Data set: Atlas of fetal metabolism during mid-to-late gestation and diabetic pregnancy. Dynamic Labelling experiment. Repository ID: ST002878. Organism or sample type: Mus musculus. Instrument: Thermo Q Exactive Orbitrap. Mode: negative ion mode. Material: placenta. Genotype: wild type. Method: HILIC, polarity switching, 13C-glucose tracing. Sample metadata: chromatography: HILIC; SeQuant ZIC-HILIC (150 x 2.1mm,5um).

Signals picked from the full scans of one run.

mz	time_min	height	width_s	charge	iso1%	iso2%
184.0715	4.62	1.6e5	19	-	-	-
144.0441	4.62	1.3e5	22	-	-	-
140.0815	4.62	1.3e5	19	-	-	-
207.0763	4.62	1.2e5	19	-	-	-
146.0597	4.62	1.2e5	19	-	-	-
270.1010	4.62	1.1e5	16	-	-	-
144.9740	4.62	6.9e4	19	-	-	-
248.0765	4.62	4.9e4	16	-	-	-
218.0659	4.62	4.2e4	16	-	-	-
183.0261	4.62	2.9e4	13	-	-	-
224.0906	4.62	2.7e4	34	-	-	-
110.0710	4.62	2.6e4	25	-	-	-
247.0927	4.62	1.6e4	13	-	-	-
153.0907	4.62	1.3e4	25	-	-	-
311.1129	4.62	1.1e4	16	-	-	-
220.0920	4.67	2.3e5	19	1	14	9
160.0965	4.67	1.2e5	22	-	-	-
178.0531	4.67	1.0e5	19	-	-	-
264.1081	4.67	9.7e4	16	-	-	-
158.1172	4.67	7.8e4	22	-	-	-
150.0159	4.67	7.1e4	12	-	-	-
173.0918	4.67	6.0e4	16	-	-	-
187.0838	4.67	5.3e4	44	-	-	-
154.0609	4.67	4.4e4	34	-	-	-
199.0712	4.67	3.2e4	16	-	-	-
207.0434	4.67	2.9e4	12	-	-	-
116.9582	4.67	1.8e4	120	-	-	-
179.0657	4.67	1.7e4	16	-	-	-
166.0436	4.67	1.6e4	19	-	-	-
181.0607	4.67	1.5e4	84	-	-	-
122.0709	4.67	1.3e4	22	-	-	-
202.1073	4.73	1.6e5	37	1	14	18
322.1133	4.73	1.4e5	18	1	25	-
256.0584	4.73	5.9e4	18	-	-	-
129.0309	4.73	3.7e4	15	-	-	-
231.0976	4.73	3.2e4	21	-	-	-
498.2655	4.73	3.0e4	12	-	-	-
220.1181	4.73	2.3e4	24	-	-	-
328.1328	4.73	2.3e4	16	-	-	-
114.0546	4.73	1.8e4	41	-	-	-
